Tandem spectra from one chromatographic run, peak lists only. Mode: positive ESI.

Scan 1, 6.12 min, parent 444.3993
strong (>30%): 311.2827
medium (5-30%): 312.2831 325.2995 444.3996

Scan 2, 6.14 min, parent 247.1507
strong (>30%): 124.0595
medium (5-30%): 70.0300 83.0275 107.0291 120.0532 148.0623 154.0490 165.0910
weak (<5%): 103.0247 125.0642

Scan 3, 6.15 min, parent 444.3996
strong (>30%): 311.2827
medium (5-30%): 312.2866 325.2972 444.3975

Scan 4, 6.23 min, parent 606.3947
strong (>30%): 606.3943
medium (5-30%): 603.4446
weak (<5%): 177.0873 603.3194 604.4348

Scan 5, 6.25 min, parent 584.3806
strong (>30%): 584.3796
weak (<5%): 133.0589 165.0650 188.0820 223.0751 227.1795 255.2205 519.2546 558.0135 581.3026 581.3641 582.6116

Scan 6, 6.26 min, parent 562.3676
strong (>30%): 562.3660
medium (5-30%): 559.4120 559.5179 560.1278
weak (<5%): 133.0596 137.0340 177.0901 181.0602 281.2840 310.2971 323.1409 559.1275 560.3469 560.4195 560.5145

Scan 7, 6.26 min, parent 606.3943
strong (>30%): 606.3937
medium (5-30%): 603.4465 604.4429
weak (<5%): 200.9304 299.1366 603.3179 603.5413

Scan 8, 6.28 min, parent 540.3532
strong (>30%): 540.3525
medium (5-30%): 256.2470 284.2810 311.2832
weak (<5%): 200.9304 211.1278 253.0889 257.2516 283.2459 285.2886 355.0607 441.3335 496.3384 497.2782 498.2793 537.2988 537.3365 537.4892 538.2662 538.5010

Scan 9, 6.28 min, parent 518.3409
strong (>30%): 518.3397
medium (5-30%): 515.3914
weak (<5%): 184.8656 459.3310 516.4083

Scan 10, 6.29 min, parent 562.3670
strong (>30%): 562.3657
medium (5-30%): 559.1238 559.4233 559.5157 560.1328 560.4218 560.5212
weak (<5%): 560.8611

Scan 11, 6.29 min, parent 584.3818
strong (>30%): 584.3790
medium (5-30%): 558.0140
weak (<5%): 255.2143 437.1913 581.3470 582.5438

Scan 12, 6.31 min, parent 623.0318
strong (>30%): 477.9841 540.0033 558.0154 623.0312
medium (5-30%): 287.9341 289.9290 331.9420 351.9508 353.9467 393.9633 395.9604 413.9702 415.9661 455.9835 457.9772 475.9900 541.0047
weak (<5%): 291.9248 329.9492 411.9750 559.0170

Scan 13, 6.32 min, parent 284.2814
strong (>30%): 284.2815
medium (5-30%): 88.0427 102.0611
weak (<5%): 93.0383 107.0549 116.0789

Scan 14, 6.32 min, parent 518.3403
strong (>30%): 518.3408
medium (5-30%): 515.3631
weak (<5%): 123.0149 516.3997

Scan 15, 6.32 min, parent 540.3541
strong (>30%): 540.3525
medium (5-30%): 256.2470 282.2631 311.2870 497.2767
weak (<5%): 144.0518 193.0651 257.2529 283.2498 284.2805 285.2832 312.2835 349.1766 537.3561

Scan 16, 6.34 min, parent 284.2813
strong (>30%): 284.2814
medium (5-30%): 81.0364 88.0431 95.0547 97.0688 102.0600
weak (<5%): 149.1083 158.1297 172.1462

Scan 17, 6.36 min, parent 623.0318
strong (>30%): 477.9846 540.0033 558.0150 623.0314
medium (5-30%): 287.9356 289.9309 331.9436 351.9501 352.9345 353.9455 393.9629 413.9708 415.9658 455.9829 457.9793 475.9886 541.0070
weak (<5%): 269.9220 290.9136 291.9276 329.9480 333.9385 373.9555

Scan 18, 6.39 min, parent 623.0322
strong (>30%): 477.9853 540.0038 558.0134 623.0320
medium (5-30%): 289.9306 291.9255 331.9430 351.9512 393.9632 413.9706 415.9657 455.9828 457.9790 475.9892 541.0067
weak (<5%): 269.9226 274.9187 290.9138 329.9480 353.9457 395.9599 478.9790

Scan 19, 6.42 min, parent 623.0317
strong (>30%): 477.9848 540.0032 558.0142 623.0314
medium (5-30%): 125.9636 269.9239 287.9354 289.9308 331.9437 351.9509 393.9617 395.9570 413.9701 415.9662 455.9823 457.9789 475.9887 541.0064
weak (<5%): 290.9143 291.9260 329.9465 352.9359 353.9462

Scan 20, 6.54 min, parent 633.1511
strong (>30%): 633.1478
medium (5-30%): 631.4208 631.4849
weak (<5%): 123.0161 301.0558

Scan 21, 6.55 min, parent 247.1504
strong (>30%): 124.0596
medium (5-30%): 107.0314 120.0529 125.0611 148.0609 165.0893
weak (<5%): 98.0306

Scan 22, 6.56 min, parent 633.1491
strong (>30%): 633.1501
weak (<5%): 184.8652 211.1243 223.0447 224.0480 291.1392 301.0650 311.2868 355.0620 356.0632 357.0567 631.3998 631.4584

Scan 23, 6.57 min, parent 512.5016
strong (>30%): 256.2476 283.2494 512.5007
medium (5-30%): 181.0625 257.2551 284.2564

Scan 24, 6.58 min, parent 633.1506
strong (>30%): 633.1503
weak (<5%): 193.0667 225.0476 355.0669 357.0526 631.4595

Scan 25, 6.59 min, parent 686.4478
strong (>30%): 686.4497
weak (<5%): 89.0273 97.0707 133.0585 210.0978 211.0753 298.2771 311.2853 369.1818 683.3411 683.6293 684.4492

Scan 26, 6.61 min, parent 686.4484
strong (>30%): 686.4482
weak (<5%): 133.0586 177.0909 194.9836 237.0901 283.2524 297.2667 311.2875 377.2025 519.2519 683.3850 683.4359 683.5161 683.6365 684.4835

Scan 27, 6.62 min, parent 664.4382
strong (>30%): 664.4379
medium (5-30%): 283.2512 311.2832 495.2635
weak (<5%): 89.0269 117.0627 133.0607 166.0681 177.0863 242.8295 284.2506 284.7989 309.2674 312.2874 330.2352 439.1931 496.2729 551.3283 552.3318 607.3896 608.3998 622.0241 661.3461 661.4321 661.4734 661.5272 662.3604 662.4301

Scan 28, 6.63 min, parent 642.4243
strong (>30%): 642.4238
medium (5-30%): 283.2492
weak (<5%): 89.0287 133.0597 177.0907 188.0811 255.2168 256.2205 284.2517 311.2834 312.2915 333.1771 639.3806 640.5864

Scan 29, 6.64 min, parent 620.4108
strong (>30%): 540.0038 620.4102
medium (5-30%): 393.9633 415.9662 455.9815 475.9891 477.9837 541.0046 558.0141
weak (<5%): 331.9424 351.9484 353.9437 413.9709 457.9755

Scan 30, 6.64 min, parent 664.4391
strong (>30%): 664.4373
medium (5-30%): 283.2509 311.2828 495.2641 551.3268
weak (<5%): 89.0261 123.0129 166.0681 177.0894 284.2526 309.2687 312.2846 321.1533 329.2351 437.1898 439.2030 496.2679 607.3977 608.3960 609.3913 620.4092 621.4114 661.3653 661.4349 661.4839 662.4537 662.5020

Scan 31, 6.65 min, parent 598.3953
strong (>30%): 598.3968
weak (<5%): 133.0613 144.0548 166.0653 177.0931 221.1196 293.1562 295.1360 307.1380 311.2843 312.3166 421.2428 595.3422 595.5775 596.3219 596.5933

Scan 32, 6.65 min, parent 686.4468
strong (>30%): 686.4484
weak (<5%): 133.0591 144.0524 283.2526 295.1398 329.1465 642.4299 683.3803 683.6367 684.3707 684.4528 684.6456

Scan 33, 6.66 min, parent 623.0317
strong (>30%): 477.9846 540.0035 558.0151 620.4095 620.9116 623.0319
medium (5-30%): 125.9639 289.9297 290.9135 291.9247 331.9427 351.9491 353.9467 393.9629 413.9702 415.9655 455.9822 457.9787 475.9886 541.0073 621.4143
weak (<5%): 269.9231 287.9348 329.9462 333.9399 349.9545 373.9538 395.9592

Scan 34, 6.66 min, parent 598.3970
strong (>30%): 598.3965
weak (<5%): 89.0275 133.0597 144.0508 188.0836 311.3045 312.3126 595.3945 596.5933

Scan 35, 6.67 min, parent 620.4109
strong (>30%): 540.0037 620.4092
medium (5-30%): 393.9648 413.9696 415.9658 455.9825 475.9886 477.9856 541.0063 558.0135
weak (<5%): 289.9295 331.9437 351.9508 457.9768 478.9844

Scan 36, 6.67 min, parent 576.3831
strong (>30%): 576.3833
weak (<5%): 89.0277 133.0583 144.0515 166.0680 177.0906 333.1804 377.2020 573.4404

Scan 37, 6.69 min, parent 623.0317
strong (>30%): 477.9838 540.0037 558.0143 620.4105 620.9123 623.0321
medium (5-30%): 269.9231 289.9306 331.9437 351.9504 393.9636 395.9590 413.9699 415.9663 455.9822 457.9793 475.9902 541.0051 621.4138
weak (<5%): 125.9639 287.9350 290.9167 291.9232 309.9406 329.9466 353.9462 373.9547 478.9818

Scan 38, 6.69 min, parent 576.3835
strong (>30%): 576.3829
weak (<5%): 89.0275 133.0587 144.0526 177.0896 573.4589 574.4540

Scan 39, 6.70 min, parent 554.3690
strong (>30%): 554.3685
medium (5-30%): 551.6291
weak (<5%): 133.0606 144.0520 184.8684 550.6185 552.6357

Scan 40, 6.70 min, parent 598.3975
strong (>30%): 598.3955
weak (<5%): 89.0287 133.0607 144.0520 177.0927 284.8004 311.2737 312.3145 413.2649 595.3877 595.5742 596.5903

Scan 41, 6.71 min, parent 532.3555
strong (>30%): 532.3553
weak (<5%): 89.0274 133.0593 144.0535 166.0684 177.0887 184.8670 267.1088 282.2665 333.1813 495.2967 496.2950 529.2791 529.4189

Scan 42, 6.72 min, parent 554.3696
strong (>30%): 554.3686
medium (5-30%): 551.6319
weak (<5%): 89.0267 133.0606 144.0523 177.0895 229.1373 333.1768 377.2120 550.6229 551.3484 552.5639 552.6347

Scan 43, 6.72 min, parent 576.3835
strong (>30%): 576.3832
weak (<5%): 133.0588 144.0537 166.0677 177.0904 193.0628 573.3992 573.4398 573.5241 574.4431 574.4896

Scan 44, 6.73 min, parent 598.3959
strong (>30%): 598.3972
weak (<5%): 89.0272 144.0527 166.0646 188.0820 200.9327 237.0959 283.2508 297.0911 305.1539 310.2940 311.2968 312.3187 340.3446 351.1640 595.3087 595.4376 596.3248 596.5947

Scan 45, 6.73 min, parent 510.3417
strong (>30%): 510.3408
medium (5-30%): 256.2489 283.2495
weak (<5%): 105.0392 123.0865 133.0609 166.0648 177.0943 184.8678 209.0666 237.1239 257.2522 258.2513 274.2617 284.2548 311.2855 449.2448 507.2893 507.3288

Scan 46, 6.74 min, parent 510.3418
strong (>30%): 510.3410
medium (5-30%): 256.2487 283.2500
weak (<5%): 89.0280 133.0587 166.0647 177.0910 184.8688 223.0743 257.2562 274.2615 284.2537 311.2849 371.1538 507.3221 507.3693 508.3358 508.5837

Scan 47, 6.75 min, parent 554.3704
strong (>30%): 554.3694
medium (5-30%): 551.6292
weak (<5%): 133.0608 166.0653 211.1280 229.1364 377.2050 550.6239 551.2759 551.3508 552.6308

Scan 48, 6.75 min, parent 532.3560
strong (>30%): 532.3552
medium (5-30%): 495.2961
weak (<5%): 89.0270 177.0908 184.8672 252.8627 305.1259 361.1840 417.2509 473.3223 529.3784 529.4172 530.4172

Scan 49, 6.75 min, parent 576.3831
strong (>30%): 576.3833
weak (<5%): 144.0549 153.0292 184.8715 293.9920 333.1870 532.3553 573.4465 574.4465

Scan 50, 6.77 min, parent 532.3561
strong (>30%): 532.3557
medium (5-30%): 495.2968
weak (<5%): 89.0279 123.0139 133.0628 158.9402 181.0613 184.8680 221.1192 282.2637 305.2008 311.1369 361.1754 362.1875 363.1650 417.2521 419.2375 449.2561 473.3129 473.3980 475.2942 496.3058 513.3810 529.2591 529.4039 530.4413

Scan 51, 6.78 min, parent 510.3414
strong (>30%): 510.3416
medium (5-30%): 256.2485 283.2503
weak (<5%): 85.0677 89.0274 133.0601 137.0304 177.0886 184.8678 197.0569 207.0876 209.0576 223.0757 228.2127 239.0720 257.2488 274.2599 284.2571 295.1411 311.2855 353.1499 367.1703 405.2140 421.2175 449.2125 507.2903 507.3271 508.5365

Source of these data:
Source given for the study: Skin microbe isolates
MS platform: impact HD
Preparation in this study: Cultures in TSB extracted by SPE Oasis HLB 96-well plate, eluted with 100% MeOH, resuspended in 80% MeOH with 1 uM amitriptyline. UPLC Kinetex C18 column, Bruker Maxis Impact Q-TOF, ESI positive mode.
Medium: TSB
Extract: SPE HLB, 100% MeOH elution
Material: culture extract of skin isolate
Setting: human skin isolate
Title: Human Skin Microbiome Isolates
